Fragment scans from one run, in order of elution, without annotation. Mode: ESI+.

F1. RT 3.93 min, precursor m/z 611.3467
101.073/5%,
120.079/4%,
169.133/5%,
183.147/5%,
197.129/17%,
201.123/9%,
212.101/4%,
217.133/5%,
227.102/6%,
242.148/5%,
245.113/100%,
246.118/8%,
296.195/23%,
314.180/4%,
342.179/16%,
343.188/4%,
348.200/4%,
355.158/5%,
393.248/4%,
395.264/10%,
455.260/14%,
456.264/4%,
472.287/4%,
486.268/5%,
492.317/7%,
499.291/6%,
583.322/18%,
584.326/8%

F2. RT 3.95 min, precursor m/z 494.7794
120.081/17%,
136.075/32%,
155.081/34%,
167.120/17%,
170.043/17%,
175.117/18%,
183.152/25%,
217.130/20%,
224.134/16%,
226.119/27%,
229.156/100%,
230.142/19%,
235.140/43%,
245.129/29%,
252.130/26%,
263.134/16%,
328.211/23%,
337.220/36%,
352.156/17%,
360.191/17%,
386.253/17%,
399.196/37%,
400.210/30%,
409.222/19%,
435.184/16%,
437.211/18%,
453.147/16%,
482.292/37%

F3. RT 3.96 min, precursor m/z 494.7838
110.067/32%,
118.089/41%,
136.075/100%,
137.079/24%,
155.082/48%,
183.152/54%,
190.051/20%,
217.139/60%,
229.123/20%,
229.154/75%,
245.132/44%,
251.153/44%,
263.138/20%,
266.135/19%,
268.167/26%,
279.148/31%,
286.184/19%,
287.139/19%,
291.175/21%,
306.092/21%,
337.219/24%,
359.275/20%,
366.989/19%,
391.218/22%,
399.209/56%,
462.300/24%,
472.200/19%,
479.297/21%

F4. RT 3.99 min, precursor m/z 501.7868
119.055/5%,
120.082/18%,
127.087/5%,
136.076/32%,
155.082/25%,
183.153/17%,
185.166/23%,
186.167/9%,
211.142/6%,
213.158/32%,
217.135/43%,
218.136/7%,
223.152/5%,
229.154/100%,
230.163/9%,
233.125/15%,
245.129/17%,
261.122/6%,
268.165/5%,
286.176/26%,
302.149/6%,
365.216/6%,
383.231/51%,
399.208/13%,
400.199/5%,
408.197/5%,
461.283/7%,
473.263/6%

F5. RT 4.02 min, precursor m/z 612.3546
171.148/65%,
197.126/17%,
199.109/35%,
199.144/100%,
200.148/16%,
201.122/15%,
209.093/11%,
227.103/45%,
229.117/18%,
229.156/18%,
230.109/16%,
245.120/18%,
247.129/14%,
298.212/18%,
326.172/10%,
342.187/17%,
343.183/16%,
344.182/95%,
345.186/13%,
358.214/13%,
427.267/20%,
441.249/15%,
455.265/36%,
472.291/16%,
486.270/11%,
555.341/12%,
583.325/80%,
584.323/35%

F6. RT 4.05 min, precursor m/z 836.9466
181.100/8%,
199.107/8%,
211.144/8%,
227.106/14%,
230.114/42%,
244.129/24%,
245.111/38%,
296.199/14%,
298.176/12%,
331.161/30%,
332.164/13%,
344.184/100%,
345.180/16%,
395.265/16%,
440.258/8%,
496.316/13%,
498.314/8%,
527.284/10%,
583.320/15%,
584.330/7%,
609.335/9%,
626.347/29%,
707.417/13%,
708.416/9%,
725.416/60%,
726.423/27%,
727.421/17%,
836.951/52%

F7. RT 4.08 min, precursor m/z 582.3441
147.074/25%,
155.084/10%,
169.134/8%,
183.147/14%,
197.129/5%,
211.144/14%,
217.130/11%,
225.165/5%,
227.105/9%,
228.168/5%,
229.149/6%,
244.130/100%,
245.130/18%,
268.170/4%,
284.132/5%,
303.154/5%,
310.216/17%,
340.192/4%,
367.237/6%,
383.225/8%,
399.198/5%,
423.302/5%,
479.268/4%,
498.264/6%,
499.267/5%,
512.288/7%,
553.326/8%,
558.016/5%

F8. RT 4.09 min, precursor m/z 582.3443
147.058/6%,
147.078/8%,
148.076/5%,
155.078/6%,
156.083/9%,
167.085/7%,
198.085/5%,
199.144/5%,
213.158/6%,
229.148/12%,
244.130/100%,
245.106/7%,
245.130/14%,
251.150/6%,
310.211/18%,
352.153/6%,
371.180/5%,
390.712/5%,
399.197/7%,
411.240/5%,
417.080/5%,
424.291/7%,
484.288/5%,
485.268/5%,
512.296/12%,
513.288/6%,
516.907/5%,
526.784/5%

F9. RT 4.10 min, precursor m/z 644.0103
116.070/32%,
120.080/29%,
176.126/22%,
183.107/19%,
200.137/26%,
217.087/24%,
217.136/21%,
230.166/16%,
244.132/48%,
245.132/24%,
263.143/20%,
292.168/24%,
333.142/19%,
337.222/24%,
338.227/21%,
339.059/20%,
360.192/38%,
417.181/24%,
439.280/18%,
491.214/17%,
499.745/20%,
531.994/18%,
548.784/18%,
602.040/37%,
617.367/20%,
642.165/19%,
642.240/16%,
644.010/100%

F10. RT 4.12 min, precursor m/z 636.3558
120.079/18%,
166.083/29%,
183.152/22%,
199.107/16%,
217.134/20%,
227.106/79%,
229.162/30%,
241.092/17%,
261.128/15%,
265.152/20%,
326.170/23%,
329.130/14%,
342.181/37%,
358.223/18%,
373.722/21%,
376.191/24%,
405.214/30%,
455.258/20%,
472.295/15%,
486.267/25%,
491.257/20%,
529.801/15%,
580.745/17%,
583.328/100%,
584.338/18%,
585.333/22%,
588.809/16%,
620.279/16%

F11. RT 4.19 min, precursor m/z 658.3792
169.133/9%,
197.136/12%,
211.143/14%,
217.136/17%,
227.102/11%,
230.162/13%,
245.112/100%,
246.116/18%,
263.135/11%,
298.183/11%,
326.206/11%,
345.189/12%,
347.223/10%,
358.210/11%,
375.241/14%,
396.254/11%,
399.205/10%,
455.263/45%,
456.277/11%,
474.278/14%,
490.287/11%,
523.821/11%,
583.315/28%,
583.371/10%,
584.324/18%,
620.334/12%,
638.383/11%,
650.389/11%

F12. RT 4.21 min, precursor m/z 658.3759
188.072/11%,
195.114/7%,
197.128/10%,
199.106/9%,
211.144/11%,
215.141/10%,
245.111/100%,
245.148/8%,
246.134/8%,
316.123/9%,
342.183/21%,
343.181/10%,
443.245/10%,
455.264/11%,
456.272/10%,
460.781/9%,
486.267/8%,
524.835/9%,
554.341/10%,
555.348/12%,
582.533/7%,
583.318/26%,
602.020/12%,
603.028/8%,
638.284/8%,
638.347/20%,
647.823/8%,
655.402/10%

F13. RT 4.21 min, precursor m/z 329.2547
112.089/28%,
113.072/14%,
113.090/12%,
114.104/25%,
116.063/12%,
120.077/10%,
137.141/24%,
138.109/16%,
154.017/15%,
157.110/21%,
158.092/85%,
159.095/10%,
175.120/57%,
176.122/14%,
202.887/12%,
204.073/10%,
226.211/32%,
244.125/12%,
252.191/12%,
259.872/16%,
266.217/12%,
269.209/12%,
270.054/14%,
270.202/100%,
284.098/15%,
311.247/12%,
312.226/28%,
315.048/10%

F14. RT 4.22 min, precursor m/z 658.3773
167.074/8%,
183.151/9%,
185.179/8%,
195.114/14%,
199.150/9%,
211.146/8%,
230.153/8%,
245.114/100%,
263.135/8%,
288.161/10%,
296.205/9%,
310.136/8%,
314.189/7%,
326.206/7%,
342.176/20%,
393.301/7%,
455.267/13%,
456.233/8%,
456.278/8%,
458.268/10%,
489.799/7%,
524.314/10%,
538.316/8%,
583.318/20%,
583.360/8%,
605.298/7%,
625.360/8%,
640.990/8%

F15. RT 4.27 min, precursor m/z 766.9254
227.103/10%,
228.132/10%,
229.152/11%,
242.913/10%,
310.145/16%,
342.186/20%,
344.069/12%,
344.181/100%,
345.181/23%,
381.207/19%,
395.257/13%,
409.204/79%,
410.208/24%,
416.207/12%,
456.257/14%,
480.276/11%,
508.275/50%,
509.277/17%,
554.344/13%,
583.320/51%,
584.327/34%,
585.230/11%,
585.320/16%,
607.335/47%,
608.341/16%,
682.379/18%,
683.381/14%,
684.375/14%

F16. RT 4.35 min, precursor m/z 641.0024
99.096/35%,
110.071/29%,
171.101/31%,
245.118/35%,
263.115/24%,
274.979/26%,
316.167/34%,
371.009/28%,
409.139/30%,
429.233/24%,
466.708/25%,
471.233/26%,
486.278/24%,
524.197/44%,
529.036/41%,
537.249/30%,
546.250/29%,
584.323/46%,
586.817/24%,
593.330/34%,
596.998/28%,
601.026/35%,
602.023/100%,
603.026/30%,
604.011/25%,
623.852/29%,
638.260/24%,
641.000/24%

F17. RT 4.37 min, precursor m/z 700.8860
111.082/18%,
155.078/27%,
173.097/27%,
183.148/36%,
211.142/27%,
229.156/100%,
230.164/16%,
269.144/18%,
286.177/51%,
287.179/22%,
337.229/20%,
346.162/19%,
372.215/17%,
383.230/87%,
384.223/18%,
385.246/19%,
399.213/22%,
474.230/17%,
484.277/17%,
512.270/30%,
535.239/17%,
558.854/16%,
570.775/17%,
611.344/42%,
627.351/25%,
644.013/67%,
665.279/22%,
675.335/21%

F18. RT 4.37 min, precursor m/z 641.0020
114.091/19%,
217.137/20%,
220.124/18%,
229.149/14%,
244.125/13%,
274.171/21%,
276.155/17%,
314.176/30%,
321.187/20%,
324.224/15%,
324.915/16%,
369.210/16%,
376.407/21%,
465.178/16%,
467.243/29%,
520.724/17%,
534.951/19%,
537.326/18%,
541.044/18%,
581.911/14%,
583.267/17%,
586.922/18%,
597.747/13%,
602.017/100%,
603.018/20%,
606.641/15%,
609.275/26%,
616.830/19%

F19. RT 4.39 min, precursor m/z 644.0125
111.064/17%,
120.082/16%,
122.060/16%,
198.894/16%,
200.139/18%,
209.115/17%,
229.133/15%,
244.096/16%,
261.091/17%,
263.070/15%,
268.160/29%,
298.173/14%,
300.091/15%,
325.089/14%,
334.147/16%,
340.185/15%,
395.250/22%,
396.234/16%,
426.159/19%,
428.204/15%,
497.999/14%,
518.005/19%,
531.249/14%,
558.803/15%,
602.018/100%,
607.831/15%,
639.955/15%,
644.010/69%

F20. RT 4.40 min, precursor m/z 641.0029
116.071/45%,
118.972/36%,
136.075/43%,
155.062/41%,
155.081/36%,
182.916/35%,
213.090/33%,
230.155/46%,
237.072/29%,
243.134/51%,
245.123/34%,
311.148/35%,
313.226/33%,
350.217/33%,
357.131/29%,
391.175/30%,
423.173/43%,
424.674/43%,
433.008/32%,
442.985/30%,
464.230/35%,
516.090/60%,
531.683/37%,
557.221/36%,
602.028/100%,
609.307/37%,
610.334/39%,
640.999/63%

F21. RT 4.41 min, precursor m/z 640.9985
101.069/47%,
156.071/51%,
198.941/51%,
225.107/54%,
244.136/46%,
245.121/71%,
246.083/46%,
303.155/42%,
329.163/46%,
445.017/43%,
450.085/45%,
494.867/42%,
502.001/41%,
504.312/48%,
509.324/52%,
511.371/44%,
512.290/41%,
519.618/48%,
523.222/52%,
528.080/55%,
565.523/57%,
582.011/58%,
584.348/42%,
599.951/55%,
601.353/47%,
602.017/83%,
602.200/42%,
640.999/100%

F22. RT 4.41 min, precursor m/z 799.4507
201.133/18%,
210.094/18%,
217.149/20%,
227.102/21%,
245.114/31%,
263.136/20%,
344.183/55%,
360.191/100%,
386.202/22%,
409.285/28%,
410.285/27%,
467.273/18%,
467.779/21%,
489.280/28%,
514.292/31%,
523.246/21%,
554.369/21%,
555.145/20%,
572.347/36%,
573.353/22%,
573.387/19%,
583.322/18%,
584.327/32%,
636.758/24%,
638.303/19%,
656.418/18%,
671.417/25%,
789.351/22%

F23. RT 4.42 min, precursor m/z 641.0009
111.079/22%,
116.074/11%,
157.136/16%,
168.856/11%,
217.093/10%,
266.116/10%,
268.973/12%,
357.209/10%,
360.198/12%,
383.262/11%,
394.133/17%,
434.203/18%,
451.725/15%,
468.808/10%,
479.857/16%,
486.157/13%,
517.613/13%,
532.264/14%,
537.300/10%,
538.006/10%,
560.049/10%,
590.099/11%,
597.002/11%,
601.163/10%,
602.025/100%,
603.021/28%,
625.786/10%,
641.002/38%

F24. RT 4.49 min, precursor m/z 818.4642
211.142/17%,
227.101/15%,
229.148/14%,
245.107/16%,
245.135/17%,
247.124/16%,
302.157/13%,
342.182/15%,
344.181/100%,
345.191/40%,
355.174/15%,
440.186/10%,
472.291/10%,
473.304/9%,
546.954/9%,
551.404/13%,
568.355/9%,
579.149/10%,
583.342/16%,
584.311/13%,
611.349/12%,
650.322/13%,
682.413/10%,
710.434/48%,
711.438/11%,
711.471/10%,
712.427/9%,
793.435/13%

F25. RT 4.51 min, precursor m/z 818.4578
211.146/11%,
227.105/23%,
231.178/8%,
245.110/15%,
267.203/8%,
344.180/100%,
345.187/9%,
367.238/11%,
391.055/10%,
437.207/9%,
453.214/9%,
454.219/9%,
455.178/10%,
456.267/10%,
472.235/12%,
472.304/12%,
556.344/10%,
583.326/25%,
611.354/13%,
611.852/10%,
620.356/12%,
622.019/16%,
644.012/8%,
647.378/12%,
682.391/9%,
703.342/8%,
710.426/47%,
711.430/18%

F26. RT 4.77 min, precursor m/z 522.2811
109.065/23%,
110.977/22%,
123.039/15%,
135.050/13%,
140.110/12%,
165.128/38%,
189.061/27%,
201.120/27%,
209.173/25%,
218.913/20%,
221.131/23%,
235.144/16%,
258.052/18%,
289.218/100%,
308.980/22%,
340.720/16%,
342.162/15%,
362.173/13%,
363.146/16%,
363.257/16%,
371.068/17%,
376.725/15%,
395.766/12%,
438.886/12%,
443.219/18%,
461.228/13%,
462.217/12%,
499.220/13%

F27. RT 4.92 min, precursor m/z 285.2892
159.050/11%,
175.013/7%,
183.171/8%,
185.980/7%,
224.896/10%,
240.230/100%,
240.910/5%,
241.234/23%,
242.919/10%,
258.245/8%

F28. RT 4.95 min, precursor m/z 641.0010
158.918/27%,
197.896/18%,
212.131/31%,
229.150/22%,
251.112/16%,
252.995/22%,
262.143/17%,
262.210/22%,
273.128/19%,
314.160/22%,
323.852/24%,
371.228/20%,
386.192/16%,
393.074/29%,
464.259/25%,
501.053/23%,
504.981/18%,
528.733/17%,
547.126/23%,
556.006/20%,
563.995/24%,
581.998/21%,
594.831/27%,
601.005/19%,
602.025/100%,
603.020/27%,
621.034/20%,
641.001/52%

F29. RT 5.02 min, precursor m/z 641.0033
136.011/68%,
245.114/67%,
245.171/40%,
253.034/73%,
279.938/47%,
298.182/44%,
344.177/49%,
396.234/61%,
402.187/60%,
406.166/63%,
410.162/54%,
429.191/41%,
436.041/41%,
476.362/41%,
516.820/61%,
548.629/53%,
553.050/57%,
556.883/79%,
561.668/51%,
567.785/80%,
568.190/53%,
571.026/53%,
580.258/54%,
582.010/91%,
601.969/64%,
602.031/100%,
603.027/53%,
641.004/75%

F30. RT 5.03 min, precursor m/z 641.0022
180.112/81%,
230.153/47%,
280.043/44%,
350.019/69%,
397.018/71%,
410.185/65%,
413.018/36%,
428.984/56%,
452.106/49%,
455.163/60%,
456.841/62%,
477.012/35%,
480.432/54%,
500.990/36%,
507.217/34%,
516.959/52%,
519.114/47%,
540.017/78%,
542.059/36%,
545.989/47%,
569.028/53%,
578.982/40%,
582.023/86%,
601.935/42%,
602.003/100%,
602.088/50%,
602.956/65%,
603.044/52%

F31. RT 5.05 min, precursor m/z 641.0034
158.958/26%,
166.858/22%,
213.154/22%,
298.906/31%,
309.210/18%,
321.011/23%,
403.167/19%,
409.162/61%,
439.245/17%,
450.932/21%,
478.671/16%,
482.487/32%,
509.992/17%,
520.606/23%,
537.037/17%,
540.008/15%,
545.320/16%,
576.781/21%,
596.659/17%,
601.899/36%,
602.027/100%,
603.016/17%,
604.178/15%,
617.324/24%,
622.776/21%,
623.039/15%,
639.273/26%,
641.004/19%

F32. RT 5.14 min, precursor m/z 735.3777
135.080/45%,
135.157/14%,
140.064/15%,
197.122/10%,
209.119/100%,
210.117/24%,
295.032/13%,
338.998/13%,
364.985/11%,
378.136/14%,
399.873/13%,
400.212/14%,
400.958/10%,
409.165/14%,
431.073/9%,
439.041/12%,
529.002/10%,
557.138/10%,
591.050/9%,
597.200/9%,
600.767/10%,
604.335/11%,
606.449/12%,
622.005/11%,
634.330/10%,
682.850/11%,
715.953/13%,
732.357/9%

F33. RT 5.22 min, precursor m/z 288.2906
106.087/20%,
110.075/12%,
172.062/14%,
181.828/10%,
188.823/10%,
208.037/12%,
215.115/7%,
245.272/10%,
270.277/19%,
288.293/100%

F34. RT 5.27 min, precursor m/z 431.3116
119.084/9%,
184.133/9%,
208.016/14%,
234.866/9%,
236.926/9%,
254.248/100%,
255.251/24%,
257.960/4%,
264.075/9%,
266.839/6%,
270.107/8%,
282.856/8%,
298.279/15%,
300.024/8%,
305.065/9%,
324.970/8%,
330.954/9%,
350.203/7%,
384.981/11%,
387.237/9%,
390.457/18%,
398.221/10%,
429.268/29%

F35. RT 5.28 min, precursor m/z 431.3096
111.048/13%,
128.994/6%,
133.066/23%,
143.121/9%,
161.095/9%,
169.111/7%,
198.946/9%,
240.937/9%,
241.912/9%,
254.247/100%,
255.257/9%,
298.276/9%,
304.151/14%,
306.751/15%,
343.018/10%,
348.908/4%,
356.108/8%,
366.069/6%,
412.295/7%,
429.297/15%

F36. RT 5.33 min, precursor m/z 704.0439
203.981/10%,
215.141/7%,
282.013/18%,
306.993/10%,
352.997/6%,
359.377/16%,
407.240/10%,
410.262/12%,
492.301/8%,
492.987/6%,
501.103/8%,
505.051/11%,
533.931/10%,
535.287/13%,
556.653/7%,
570.836/6%,
579.207/11%,
592.996/15%,
604.953/11%,
606.952/9%,
622.018/8%,
644.009/100%,
645.248/7%,
649.092/7%,
659.104/16%,
675.185/7%,
678.037/14%,
683.089/9%

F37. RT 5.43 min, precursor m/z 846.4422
119.086/22%,
120.090/7%,
129.057/4%,
135.055/3%,
135.081/15%,
136.084/4%,
137.087/2%,
185.006/2%,
198.929/3%,
209.120/3%,
281.141/8%,
382.264/2%,
415.211/40%,
416.210/9%,
425.412/3%,
435.241/3%,
437.125/6%,
437.193/100%,
437.352/2%,
445.157/2%,
454.168/3%,
622.027/5%,
623.021/2%,
805.070/2%

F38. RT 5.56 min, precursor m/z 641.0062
157.102/84%,
203.078/79%,
229.921/43%,
295.162/33%,
326.038/67%,
369.153/53%,
379.910/56%,
398.838/40%,
429.160/38%,
433.918/62%,
462.990/54%,
463.504/67%,
474.268/41%,
486.023/86%,
491.499/22%,
504.937/30%,
556.970/29%,
577.156/38%,
586.742/41%,
597.164/33%,
601.324/58%,
602.014/100%,
602.070/94%,
603.021/48%,
606.327/38%,
622.009/53%,
641.005/36%

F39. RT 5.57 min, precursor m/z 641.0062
96.923/77%,
99.987/42%,
189.110/62%,
226.944/39%,
283.891/47%,
311.253/51%,
413.241/75%,
420.108/46%,
429.036/43%,
429.176/48%,
483.305/76%,
494.345/48%,
499.993/61%,
512.992/52%,
517.048/54%,
520.957/45%,
535.058/59%,
539.747/56%,
548.029/43%,
574.983/52%,
584.161/52%,
590.923/40%,
599.022/48%,
600.254/49%,
602.027/98%,
619.065/74%,
620.065/75%,
641.002/100%

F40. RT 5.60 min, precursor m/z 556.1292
136.932/17%,
140.069/27%,
155.119/9%,
187.118/9%,
190.970/9%,
192.959/7%,
197.990/10%,
210.962/7%,
215.997/11%,
216.060/7%,
228.960/7%,
246.994/7%,
272.021/8%,
293.164/6%,
316.199/6%,
367.257/6%,
429.165/23%,
430.181/18%,
433.165/6%,
435.187/7%,
447.177/100%,
447.241/6%,
449.183/12%,
450.168/6%,
490.235/12%,
496.237/27%,
497.261/12%,
498.127/7%

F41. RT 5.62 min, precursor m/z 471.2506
97.069/2%,
120.966/3%,
135.116/2%,
154.938/3%,
192.959/5%,
194.999/7%,
228.980/4%,
280.255/3%,
290.937/3%,
293.176/2%,
308.947/3%,
311.257/45%,
312.192/3%,
323.025/2%,
333.238/4%,
333.982/3%,
351.246/6%,
364.966/4%,
383.004/2%,
413.204/6%,
429.174/32%,
430.175/12%,
431.217/100%,
432.217/3%,
447.181/72%,
448.180/8%,
449.183/5%,
465.190/6%

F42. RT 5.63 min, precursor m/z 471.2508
99.083/4%,
112.980/3%,
137.136/3%,
145.997/3%,
155.002/4%,
172.951/3%,
195.008/4%,
210.976/5%,
232.969/3%,
290.931/5%,
293.182/3%,
294.179/4%,
295.964/3%,
311.186/5%,
311.260/32%,
351.117/3%,
364.972/4%,
391.150/3%,
413.206/10%,
429.170/28%,
430.154/3%,
431.216/100%,
447.178/42%,
447.238/3%,
448.182/12%,
449.198/3%,
456.244/3%,
469.200/5%

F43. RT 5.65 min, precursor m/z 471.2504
125.099/3%,
145.069/3%,
176.995/3%,
192.960/3%,
195.002/9%,
210.968/2%,
290.928/3%,
308.944/3%,
311.258/17%,
317.153/6%,
351.261/5%,
353.117/3%,
364.917/4%,
374.166/3%,
395.850/2%,
413.215/6%,
414.214/3%,
429.135/4%,
429.165/11%,
430.166/4%,
430.223/3%,
431.215/100%,
431.289/3%,
432.229/4%,
447.178/23%,
448.187/3%,
465.199/2%,
466.951/4%

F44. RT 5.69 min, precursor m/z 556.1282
147.116/21%,
168.860/14%,
199.963/16%,
225.051/9%,
243.074/13%,
272.015/9%,
299.153/9%,
317.192/13%,
367.085/9%,
371.153/15%,
373.146/10%,
412.473/20%,
416.983/11%,
429.154/9%,
430.178/23%,
435.131/13%,
447.184/100%,
448.177/47%,
449.198/9%,
450.172/13%,
453.177/12%,
454.033/10%,
459.680/10%,
475.997/15%,
490.154/14%,
496.228/19%,
503.221/9%,
534.682/11%

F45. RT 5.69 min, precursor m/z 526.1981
145.006/9%,
154.949/7%,
179.976/12%,
192.957/17%,
193.947/7%,
198.979/24%,
224.001/11%,
247.117/10%,
280.108/14%,
301.111/7%,
313.135/9%,
329.214/8%,
338.806/8%,
373.155/6%,
377.088/9%,
387.164/9%,
391.151/8%,
399.147/6%,
429.173/46%,
430.188/16%,
432.261/7%,
432.750/9%,
434.808/6%,
435.191/10%,
447.183/100%,
448.197/10%,
449.187/8%,
488.210/8%

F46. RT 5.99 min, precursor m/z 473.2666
95.089/4%,
120.969/3%,
133.094/3%,
136.932/3%,
137.137/3%,
145.996/3%,
182.098/3%,
192.959/5%,
195.004/7%,
210.972/4%,
239.232/4%,
252.920/3%,
254.014/2%,
290.934/6%,
313.275/34%,
314.273/3%,
327.954/3%,
335.040/3%,
364.974/3%,
376.171/2%,
393.169/4%,
415.228/11%,
431.188/9%,
433.234/100%,
434.231/3%,
449.196/13%,
450.197/4%,
468.243/2%

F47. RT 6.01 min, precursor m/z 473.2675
118.926/7%,
145.994/7%,
151.039/6%,
159.136/6%,
172.954/4%,
194.974/5%,
195.003/8%,
218.983/8%,
235.006/4%,
238.043/4%,
299.096/4%,
308.936/4%,
313.211/8%,
313.273/25%,
314.279/6%,
354.271/4%,
393.003/4%,
411.170/9%,
415.224/24%,
419.181/4%,
422.276/6%,
431.193/7%,
433.231/100%,
433.319/5%,
434.239/6%,
448.903/6%,
449.197/4%,
450.207/11%

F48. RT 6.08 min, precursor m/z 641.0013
235.125/36%,
295.182/43%,
312.991/34%,
319.220/36%,
326.878/45%,
345.002/34%,
368.958/55%,
387.205/58%,
391.831/25%,
422.129/81%,
455.942/21%,
505.432/36%,
518.268/34%,
541.242/35%,
547.211/47%,
581.083/19%,
591.622/31%,
602.019/100%,
603.254/45%,
622.022/21%,
627.307/60%,
638.431/37%

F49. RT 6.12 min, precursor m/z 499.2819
176.989/3%,
191.926/2%,
192.958/2%,
195.002/7%,
215.999/3%,
308.301/3%,
308.942/5%,
321.208/3%,
322.215/3%,
339.223/3%,
339.289/27%,
340.292/2%,
346.965/3%,
364.972/4%,
379.285/7%,
415.188/3%,
441.238/8%,
457.207/19%,
458.207/6%,
459.249/100%,
460.254/8%,
475.216/35%,
476.219/10%,
477.219/4%

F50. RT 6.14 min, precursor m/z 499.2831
113.095/5%,
120.963/6%,
176.999/3%,
195.003/13%,
209.167/4%,
216.972/3%,
228.979/3%,
308.949/4%,
321.209/3%,
336.149/3%,
339.227/3%,
339.287/24%,
340.279/4%,
364.958/3%,
379.280/9%,
441.233/16%,
441.280/2%,
457.206/14%,
458.201/5%,
459.247/100%,
459.497/3%,
460.246/12%,
464.140/3%,
475.213/35%,
475.300/3%,
476.215/5%,
477.220/3%,
495.241/3%

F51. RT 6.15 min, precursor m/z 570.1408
179.975/27%,
192.953/24%,
230.109/35%,
231.896/16%,
252.993/27%,
269.981/22%,
337.195/29%,
382.987/13%,
383.183/24%,
385.299/22%,
425.151/16%,
457.198/65%,
457.287/17%,
457.702/20%,
459.218/17%,
460.187/38%,
475.206/100%,
476.213/84%,
482.089/36%,
488.210/16%,
490.010/18%,
491.166/24%,
492.182/23%,
505.991/21%,
518.249/54%,
523.106/20%,
559.033/16%,
568.273/13%

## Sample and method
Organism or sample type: Vibrio mediterranei
Mass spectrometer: maXis
This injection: treatment: monoculture; setting: 20 °C; material: bacterial culture; method: C18 reversed phase, ESI positive, maXis Q-TOF
Project: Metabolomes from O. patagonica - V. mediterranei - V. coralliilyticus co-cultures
